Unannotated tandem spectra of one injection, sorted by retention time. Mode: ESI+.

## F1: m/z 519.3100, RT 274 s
mz,intensity
86.096,2
129.102,2
148.004,8
447.293,96
448.294,10
484.246,2
519.312,100

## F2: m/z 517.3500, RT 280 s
mz,intensity
59.050,4
84.081,2
86.096,5
131.070,4
159.118,3
159.945,2
162.114,2
384.797,3
445.279,4
478.575,2
517.352,100

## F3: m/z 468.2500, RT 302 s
mz,intensity
65.966,2
136.076,14
137.929,3
164.071,56
172.038,3
180.102,23
193.794,3
226.117,3
265.106,3
271.146,3
285.160,10
308.368,3
343.165,100
344.173,96
345.175,4
392.387,3
468.249,23

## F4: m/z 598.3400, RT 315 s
mz,intensity
86.097,7
162.055,100
180.102,44
184.108,7
190.050,25
208.061,54
346.023,7
485.120,7

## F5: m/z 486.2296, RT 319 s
mz,intensity
65.982,4
66.956,4
76.015,5
79.021,4
284.283,6
336.368,5
387.161,7
399.141,5
445.204,100
446.206,9
451.415,5
463.213,24

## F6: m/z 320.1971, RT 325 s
mz,intensity
70.062,2
95.869,3
102.084,3
136.088,5
161.986,3
164.083,32
165.091,100
166.095,4
176.084,15
191.105,3
205.122,4
320.198,42

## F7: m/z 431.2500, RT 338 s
mz,intensity
146.981,2
174.990,4
176.985,13
203.021,3
299.072,3
311.741,2
340.683,3
373.168,10
374.173,4
375.161,19
395.225,17
413.236,100
414.240,10
431.248,89

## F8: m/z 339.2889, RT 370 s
mz,intensity
55.055,28
57.034,26
57.070,23
67.055,32
69.070,62
71.050,2
71.086,15
79.054,11
81.070,50
83.086,53
85.101,7
91.931,3
93.070,19
95.086,53
97.065,9
97.101,34
107.086,15
109.101,24
111.080,4
111.117,12
121.101,29
123.117,3
125.096,2
127.113,2
135.117,21
149.133,14
151.148,2
163.148,3
234.914,2
239.221,2
247.241,3
262.926,2
265.252,8
267.209,2
321.258,23
339.293,100

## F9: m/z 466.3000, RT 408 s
mz,intensity
193.121,2
194.128,9
317.245,77
318.249,8
375.863,2
466.305,100

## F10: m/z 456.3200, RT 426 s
mz,intensity
50.958,1
115.037,19
155.870,1
199.074,2
321.277,51
456.322,100

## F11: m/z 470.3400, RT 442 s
mz,intensity
90.977,11
96.121,2
139.041,2
269.146,2
321.276,50
352.812,2
470.337,100

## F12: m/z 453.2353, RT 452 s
mz,intensity
62.982,40
90.907,5
124.938,12
134.824,5
144.084,5
156.964,31
208.256,6
237.060,7
351.831,7
359.136,6
421.211,56
435.889,8
453.237,100

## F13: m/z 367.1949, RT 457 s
mz,intensity
56.965,10
110.866,1
138.055,1
197.048,1
237.080,2
249.079,2
253.024,1
367.195,100

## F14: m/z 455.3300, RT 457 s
mz,intensity
60.915,5
81.109,6
91.115,5
115.037,44
163.803,6
307.969,6
392.200,7
455.335,100

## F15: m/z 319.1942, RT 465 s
mz,intensity
56.022,1
56.030,1
56.965,13
71.952,2
84.014,2
265.217,2
319.194,100

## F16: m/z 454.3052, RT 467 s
mz,intensity
54.047,2
62.982,10
115.037,5
124.938,11
156.964,6
158.034,6
174.075,3
310.760,3
319.261,18
348.697,3
421.210,11
422.213,4
454.304,100

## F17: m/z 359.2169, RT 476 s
mz,intensity
55.935,5
104.992,100
113.089,5
139.184,5
145.932,5
162.195,5
219.990,5
222.751,6
245.026,5
319.195,11
349.311,6
359.217,40

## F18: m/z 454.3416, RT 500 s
mz,intensity
113.073,1
172.050,14
213.087,2
255.308,1
305.281,9
444.325,1
449.674,1
454.342,100

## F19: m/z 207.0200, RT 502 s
mz,intensity
113.964,3
115.964,100
116.053,3
116.972,2
133.975,26
156.991,2
165.113,2
165.991,7
184.002,12

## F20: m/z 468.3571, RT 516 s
mz,intensity
111.891,1
186.066,13
305.280,11
317.017,1
366.836,2
441.665,2
468.358,100

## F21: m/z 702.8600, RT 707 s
mz,intensity
90.977,45
158.964,52
226.952,100
294.938,5
362.927,13

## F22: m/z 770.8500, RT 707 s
mz,intensity
90.977,47
158.964,50
226.952,100
227.955,2
294.938,4
362.926,17
430.914,5

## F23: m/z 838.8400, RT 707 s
mz,intensity
90.977,42
158.964,53
226.952,100
294.939,4
362.927,21
430.916,11

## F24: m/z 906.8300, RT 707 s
mz,intensity
90.977,42
158.964,47
226.952,100
294.940,3
362.928,17
430.914,10

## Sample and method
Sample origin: Mus musculus
Instrument: Q Exactive
This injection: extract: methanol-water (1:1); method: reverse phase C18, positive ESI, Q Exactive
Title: ABX 3D Mouse Plates 1-16
